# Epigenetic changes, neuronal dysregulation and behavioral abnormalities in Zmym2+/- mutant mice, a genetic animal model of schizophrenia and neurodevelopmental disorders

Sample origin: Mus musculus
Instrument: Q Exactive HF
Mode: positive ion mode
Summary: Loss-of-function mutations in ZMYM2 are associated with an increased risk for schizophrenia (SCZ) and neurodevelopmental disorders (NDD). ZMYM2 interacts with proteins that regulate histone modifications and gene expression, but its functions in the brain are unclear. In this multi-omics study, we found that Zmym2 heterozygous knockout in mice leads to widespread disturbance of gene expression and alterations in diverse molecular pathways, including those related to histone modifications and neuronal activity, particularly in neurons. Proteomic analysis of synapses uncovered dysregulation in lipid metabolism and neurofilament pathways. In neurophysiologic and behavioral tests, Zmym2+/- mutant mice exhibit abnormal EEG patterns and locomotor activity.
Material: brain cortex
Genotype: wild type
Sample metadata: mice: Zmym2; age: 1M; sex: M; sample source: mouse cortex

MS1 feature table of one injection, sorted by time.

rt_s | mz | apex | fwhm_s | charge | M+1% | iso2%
436 | 754.088 | 3.4e5 | 5 | 1 | 19 | -
436 | 769.561 | 3.0e5 | 5 | 1 | 50 | 10
436 | 751.571 | 1.7e6 | 6 | 1 | 51 | -
436 | 100.076 | 1.7e6 | 2 | - | - | -
436 | 198.186 | 1.3e6 | 2 | - | - | -
436 | 184.074 | 1.2e6 | 2 | 1 | 5 | -
436 | 81.399 | 6.3e5 | 5 | - | - | -
436 | 81.064 | 4.6e5 | 4 | - | - | -
437 | 133.106 | 4.8e5 | 1 | - | - | -
438 | 196.170 | 7.7e5 | 2 | - | - | -
438 | 124.087 | 2.7e6 | 3 | - | - | -
438 | 100.076 | 1.6e6 | 2 | - | - | -
438 | 102.128 | 9.7e5 | 2 | - | - | -
438 | 75.100 | 4.8e5 | 1 | - | - | -
438 | 146.165 | 9.0e5 | 3 | - | - | -
438 | 143.154 | 2.9e5 | 9 | - | - | -
438 | 90.091 | 2.8e5 | 12 | - | - | -
439 | 134.118 | 2.9e5 | 2 | 1 | 8 | -
439 | 124.087 | 2.8e6 | 2 | - | - | -
439 | 101.071 | 1.1e6 | 9 | - | - | -
439 | 132.102 | 2.8e6 | 2 | - | - | -
440 | 114.067 | 1.2e6 | 8 | - | - | -
440 | 725.557 | 5.1e5 | 3 | 1 | 36 | 9
440 | 170.129 | 3.6e5 | 1 | - | - | -
440 | 192.160 | 2.8e5 | 1 | - | - | -
440 | 198.186 | 1.4e6 | 4 | - | - | -
440 | 118.087 | 2.9e5 | 13 | - | - | -
440 | 196.170 | 8.6e5 | 3 | - | - | -
440 | 143.154 | 3.1e5 | 2 | - | - | -
440 | 123.056 | 2.6e5 | 8 | - | - | -
441 | 186.124 | 4.8e5 | 11 | - | - | -
441 | 124.087 | 2.8e6 | 2 | - | - | -
441 | 100.076 | 1.7e6 | 3 | - | - | -
441 | 198.186 | 1.4e6 | 3 | - | - | -
441 | 165.114 | 3.5e5 | 2 | - | - | -
441 | 158.027 | 3.2e5 | 2 | - | - | -
441 | 196.170 | 8.7e5 | 2 | - | - | -
441 | 192.160 | 5.9e5 | 3 | 1 | 9 | -
441 | 161.092 | 2.8e5 | 2 | 1 | 8 | -
442 | 102.128 | 1.4e6 | 4 | - | - | -
442 | 118.087 | 3.1e5 | 2 | - | - | -
443 | 146.165 | 1.2e6 | 4 | - | - | -
443 | 100.076 | 1.6e6 | 3 | - | - | -
443 | 196.170 | 8.2e5 | 1 | - | - | -
443 | 258.109 | 3.0e5 | 4 | 1 | 13 | -
443 | 118.087 | 2.7e5 | 1 | - | - | -
443 | 146.093 | 2.5e6 | 1 | 1 | 6 | -
444 | 165.114 | 3.7e5 | 3 | - | - | -
444 | 146.093 | 2.9e6 | 2 | 1 | 5 | -
444 | 90.977 | 1.9e6 | 1 | - | - | -
444 | 116.107 | 3.5e5 | 23 | - | - | -
444 | 124.087 | 2.5e6 | 5 | - | - | -
445 | 170.129 | 5.0e5 | 1 | - | - | -
445 | 165.114 | 3.6e5 | 1 | - | - | -
445 | 232.116 | 3.3e5 | 4 | - | - | -
446 | 227.955 | 6.5e5 | 1 | - | - | -
446 | 104.107 | 3.7e5 | 4 | - | - | -
446 | 75.100 | 4.7e5 | 1 | - | - | -
447 | 702.863 | 2.8e5 | 5 | 1 | 13 | -
447 | 198.186 | 1.3e6 | 1 | - | - | -
447 | 566.889 | 6.1e5 | 5 | - | - | -
447 | 362.926 | 2.8e6 | 4 | 1 | 5 | 3
447 | 430.914 | 2.1e6 | 4 | 1 | 7 | 3
447 | 294.939 | 2.0e6 | 4 | 1 | 4 | 2
447 | 498.902 | 1.1e6 | 4 | 1 | 7 | -
447 | 228.956 | 2.6e5 | 4 | - | - | -
448 | 634.876 | 3.8e5 | 5 | - | - | -
448 | 756.551 | 3.6e5 | 5 | - | - | -
448 | 102.128 | 1.7e6 | 4 | - | - | -
448 | 104.107 | 4.3e5 | 2 | 1 | 6 | -
448 | 214.969 | 3.0e5 | 2 | - | - | -
449 | 170.129 | 5.5e5 | 4 | - | - | -
450 | 165.114 | 3.9e5 | 5 | - | - | -
450 | 196.170 | 8.1e5 | 4 | - | - | -
450 | 101.071 | 7.1e5 | 6 | - | - | -
451 | 132.102 | 3.7e5 | 5 | - | - | -
451 | 158.027 | 3.4e5 | 11 | - | - | -
451 | 104.107 | 4.3e5 | 3 | - | - | -
451 | 102.128 | 2.0e6 | 3 | - | - | -
451 | 118.087 | 1.2e6 | 1 | - | - | -
451 | 100.076 | 1.7e6 | 5 | - | - | -
451 | 198.186 | 1.5e6 | 5 | - | - | -
452 | 162.050 | 5.4e5 | 1 | - | - | -
452 | 124.087 | 2.3e6 | 9 | - | - | -
452 | 143.154 | 3.9e5 | 13 | - | - | -
453 | 114.067 | 1.1e6 | 4 | - | - | -
453 | 170.129 | 6.6e5 | 3 | - | - | -
453 | 298.025 | 5.7e5 | 3 | 1 | 6 | -
453 | 165.114 | 4.2e5 | 2 | - | - | -
453 | 80.131 | 1.5e6 | 1 | - | - | -
453 | 72.081 | 1.4e6 | 2 | - | - | -
453 | 203.184 | 9.7e5 | 1 | - | - | -
453 | 170.101 | 7.1e5 | 2 | - | - | -
454 | 132.102 | 3.9e5 | 5 | - | - | -
454 | 198.186 | 1.5e6 | 2 | - | - | -
454 | 170.129 | 6.4e5 | 1 | - | - | -
454 | 306.075 | 3.1e5 | 5 | - | - | -
455 | 72.081 | 2.1e6 | 4 | 1 | 5 | -
455 | 162.050 | 1.0e6 | 4 | - | - | -
455 | 756.551 | 3.2e5 | 6 | - | - | -
455 | 170.101 | 1.2e6 | 3 | 1 | 5 | -
455 | 127.140 | 9.1e5 | 4 | 1 | 4 | -
455 | 125.131 | 4.3e5 | 2 | - | - | -
455 | 143.154 | 3.8e5 | 7 | - | - | -
456 | 203.184 | 1.8e6 | 3 | 1 | 5 | -
456 | 196.170 | 9.2e5 | 4 | - | - | -
456 | 170.129 | 7.0e5 | 4 | - | - | -
456 | 229.155 | 3.0e5 | 3 | 1 | 14 | -
456 | 196.170 | 9.4e5 | 1 | - | - | -
456 | 101.071 | 6.4e5 | 6 | - | - | -
457 | 100.076 | 1.9e6 | 3 | - | - | -
457 | 198.186 | 1.6e6 | 2 | - | - | -
457 | 158.027 | 3.5e5 | 6 | - | - | -
457 | 171.186 | 3.4e5 | 23 | - | - | -
457 | 141.066 | 3.3e5 | 3 | - | - | -
457 | 104.107 | 4.5e5 | 6 | - | - | -
457 | 225.135 | 3.4e5 | 14 | - | - | -
457 | 100.076 | 1.7e6 | 2 | - | - | -
457 | 203.184 | 9.9e5 | 1 | - | - | -
457 | 83.060 | 3.0e5 | 10 | - | - | -
458 | 124.087 | 2.2e6 | 8 | - | - | -
458 | 198.186 | 1.6e6 | 2 | - | - | -
458 | 196.170 | 9.3e5 | 1 | - | - | -
458 | 216.086 | 3.4e5 | 57 | - | - | -
458 | 123.056 | 3.3e5 | 16 | - | - | -
458 | 130.086 | 2.7e5 | 6 | - | - | -
458 | 148.097 | 5.2e5 | 5 | - | - | -
458 | 144.982 | 4.1e5 | 14 | - | - | -
458 | 162.076 | 8.6e5 | 3 | 1 | 6 | -
458 | 137.046 | 4.9e5 | 2 | - | - | -
459 | 165.114 | 5.4e5 | 10 | - | - | -
459 | 100.112 | 3.2e5 | 29 | - | - | -
459 | 100.076 | 1.9e6 | 8 | - | - | -
459 | 132.102 | 4.1e5 | 3 | - | - | -
459 | 371.036 | 3.5e5 | 5 | - | - | -
459 | 106.086 | 2.8e5 | 7 | - | - | -
460 | 87.044 | 1.2e6 | 1 | - | - | -
460 | 162.076 | 7.4e5 | 2 | - | - | -
460 | 86.060 | 2.0e6 | 1 | 1 | 4 | -
460 | 105.074 | 4.5e5 | 1 | - | - | -
460 | 300.107 | 3.3e5 | 4 | 1 | 17 | -
460 | 132.102 | 4.2e5 | 1 | - | - | -
460 | 198.185 | 1.5e6 | 2 | - | - | -
460 | 170.129 | 4.1e5 | 4 | - | - | -
461 | 349.054 | 1.7e6 | 6 | - | - | -
461 | 137.046 | 7.7e5 | 4 | - | - | -
461 | 569.343 | 5.2e5 | 5 | - | - | -
461 | 590.322 | 4.8e5 | 4 | 1 | 38 | -
461 | 114.067 | 1.8e6 | 10 | - | - | -
462 | 568.340 | 1.7e6 | 5 | - | - | -
462 | 130.050 | 8.2e5 | 1 | - | - | -
462 | 566.322 | 5.6e5 | 2 | 1 | 31 | -
462 | 278.125 | 3.8e5 | 2 | 1 | 8 | -
462 | 198.186 | 1.5e6 | 8 | - | - | -
462 | 452.118 | 2.6e5 | 2 | 1 | 20 | -
462 | 105.068 | 7.2e5 | 3 | - | - | -
462 | 192.024 | 4.3e5 | 1 | - | - | -
462 | 356.076 | 2.7e5 | 3 | - | - | -
463 | 106.086 | 2.2e6 | 2 | 1 | 6 | -
463 | 80.050 | 3.2e5 | 3 | - | - | -
463 | 84.044 | 1.9e6 | 1 | - | - | -
463 | 143.154 | 3.2e5 | 4 | - | - | -
463 | 88.047 | 1.8e6 | 1 | - | - | -
463 | 606.296 | 7.9e5 | 3 | 1 | 38 | -
463 | 164.009 | 6.1e5 | 2 | - | - | -
463 | 550.387 | 3.9e5 | 3 | 1 | 27 | -
463 | 798.541 | 7.8e5 | 3 | 1 | 55 | -
463 | 772.525 | 7.1e5 | 3 | 1 | 43 | -
463 | 588.343 | 4.4e5 | 2 | 1 | 31 | -
463 | 387.010 | 3.4e5 | 3 | - | - | -
464 | 207.998 | 1.5e6 | 3 | 1 | 7 | 10
464 | 124.923 | 2.5e6 | 1 | - | - | -
464 | 174.896 | 1.4e6 | 1 | - | - | -
464 | 120.066 | 1.3e6 | 2 | 1 | 4 | -
464 | 666.257 | 3.4e5 | 2 | 1 | 30 | -
464 | 102.055 | 2.4e6 | 2 | 1 | 6 | -
464 | 212.852 | 1.6e6 | 1 | - | - | -
464 | 245.954 | 9.1e5 | 3 | 1 | 6 | 17
464 | 644.273 | 5.9e5 | 2 | 1 | 39 | -
464 | 263.944 | 7.2e5 | 3 | 1 | 7 | 21
464 | 371.025 | 2.8e5 | 3 | - | - | -
465 | 408.981 | 2.3e6 | 3 | 1 | 12 | 22
465 | 359.905 | 6.7e5 | 4 | 1 | 9 | 23
465 | 329.915 | 5.6e5 | 4 | - | - | -
465 | 347.905 | 5.2e5 | 3 | - | - | -
465 | 669.902 | 2.9e5 | 2 | 1 | 25 | 40
465 | 446.937 | 2.0e6 | 3 | 1 | 13 | 31
465 | 568.854 | 7.0e5 | 3 | 1 | 14 | 44
465 | 486.891 | 4.7e5 | 2 | - | - | -
465 | 279.939 | 2.6e5 | 4 | - | - | -
465 | 84.044 | 2.7e6 | 2 | - | - | -
465 | 484.893 | 1.2e6 | 3 | - | - | -
465 | 652.816 | 5.3e5 | 2 | 1 | 11 | 42
466 | 681.734 | 6.3e5 | 3 | 1 | 19 | 70
466 | 397.861 | 5.7e5 | 5 | - | - | -
466 | 736.777 | 3.1e5 | 3 | - | - | -
466 | 435.817 | 2.6e5 | 3 | - | - | -
466 | 429.851 | 2.8e6 | 4 | 1 | 8 | 38
466 | 195.978 | 1.9e6 | 3 | 1 | 5 | 18
466 | 597.774 | 1.5e6 | 3 | 1 | 10 | 52
